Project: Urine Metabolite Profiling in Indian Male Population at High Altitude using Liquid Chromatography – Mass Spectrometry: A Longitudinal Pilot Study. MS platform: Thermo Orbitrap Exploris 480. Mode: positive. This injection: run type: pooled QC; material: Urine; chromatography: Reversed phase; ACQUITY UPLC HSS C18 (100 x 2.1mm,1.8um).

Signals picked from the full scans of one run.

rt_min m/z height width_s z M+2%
6.69 172.0758 1.9e7 4 - -
6.69 292.1943 1.8e7 6 - -
6.69 699.2396 1.5e7 4 - -
6.69 538.2288 1.2e7 5 - -
6.69 130.0651 1.0e7 5 - -
6.69 207.1017 9.0e6 10 - -
6.69 505.2945 7.7e6 4 - -
6.69 125.0962 6.7e6 4 - -
6.69 294.1339 6.5e6 4 - -
6.69 512.2129 6.2e6 5 - -
6.69 491.1935 5.6e6 4 - -
6.69 336.1808 5.5e6 4 - -
6.69 287.1969 5.4e6 5 - -
6.69 189.0912 5.2e6 10 - -
6.69 509.1633 3.3e6 4 - -
6.69 227.0817 3.1e6 4 - -
6.70 530.2058 1.6e7 4 1 -
6.70 667.2499 8.2e6 4 - -
6.70 115.0542 8.2e6 4 - -
6.70 316.2120 7.3e6 12 - -
6.70 547.2138 6.8e6 5 - -
6.70 301.1184 6.8e6 4 - -
6.70 293.1384 6.5e6 8 - -
6.70 324.1807 6.5e6 4 - -
6.70 171.0574 6.2e6 4 - -
6.70 435.2528 4.8e6 4 - -
6.70 258.1337 4.7e6 5 - -
6.70 306.1374 4.2e6 4 - -
6.70 374.1633 3.7e6 7 - -
6.70 309.1814 3.6e6 4 - -
6.70 289.1647 3.0e6 7 - -
6.70 441.1395 2.6e6 7 - -
6.72 131.0492 2.2e7 5 - -
6.72 206.0813 1.2e7 4 - -
6.72 314.1964 1.0e7 5 - -
6.72 789.3805 9.5e6 4 - -
6.72 451.2180 5.8e6 8 - -
6.72 296.1858 4.9e6 18 - -
6.72 135.1169 4.3e6 15 - -
6.72 226.3726 4.1e6 4 - -
6.73 387.2017 2.1e7 4 - -
6.73 317.1134 2.1e7 4 - -
6.73 370.2228 1.5e7 9 1 -
6.73 149.1325 1.3e7 7 - -
6.73 225.1123 1.2e7 6 - -
6.73 449.2318 1.2e7 6 - -
6.73 418.1714 9.5e6 4 - -
6.73 364.1969 8.9e6 7 - -
6.73 651.2759 8.9e6 3 - -
6.73 318.2277 8.5e6 6 - -
6.73 243.1229 7.7e6 8 - -
6.73 398.2541 6.8e6 4 - -
6.73 441.1759 6.5e6 5 - -
6.73 303.1628 5.7e6 18 - -
6.73 231.1381 5.7e6 5 - -
6.73 351.2169 5.1e6 4 - -
6.73 425.1810 3.9e6 7 - -
6.73 149.0598 3.5e6 5 - -
6.73 346.2591 3.3e6 7 - -
6.73 437.1445 2.4e6 7 - -
6.75 429.1735 1.7e7 4 - -
6.75 195.1381 1.6e7 5 - -
6.75 360.2384 1.5e7 6 - -
6.75 218.2116 1.4e7 6 - -
6.75 467.2239 1.2e7 5 - -
6.75 447.0926 8.1e6 3 - -
6.75 387.1653 7.8e6 7 - -
6.75 177.1275 7.5e6 5 - -
6.75 213.1487 7.3e6 5 - -
6.75 165.0911 6.8e6 6 - -
6.75 362.2540 5.8e6 3 - -
6.75 452.2494 5.5e6 5 - -
6.75 443.1918 5.5e6 14 - -
6.75 229.1225 4.3e6 3 - -
6.75 241.1799 3.7e6 3 - -
6.75 211.1693 2.6e6 9 - -
6.77 272.1626 1.5e7 6 - -
6.77 473.2319 1.2e7 4 1 -
6.77 515.1875 9.6e6 5 - -
6.77 356.1892 9.1e6 5 - -
6.77 333.1447 5.1e6 5 - -
6.77 550.3224 4.8e6 8 - -
6.78 101.0710 2.0e7 4 - -
6.78 384.2244 1.8e7 5 - -
6.78 226.3707 1.3e7 5 - -
6.78 303.1337 7.1e6 5 - -
6.78 225.1600 6.9e6 5 - -
6.78 309.1214 5.8e6 5 - -
6.78 279.1228 3.5e6 6 - -
6.80 173.0558 2.1e7 5 - -
6.80 563.3056 1.8e7 5 - -
6.80 444.2231 1.3e7 5 1 -
6.80 142.1227 7.9e6 5 - -
6.80 226.1441 7.1e6 6 - -
6.80 308.1528 6.7e6 7 - -
6.80 145.0609 5.2e6 5 - -
6.80 229.1549 5.1e6 4 - -
6.80 320.1858 5.0e6 4 - -
6.80 346.2226 4.4e6 6 - -
6.81 330.1737 2.0e7 4 1 -
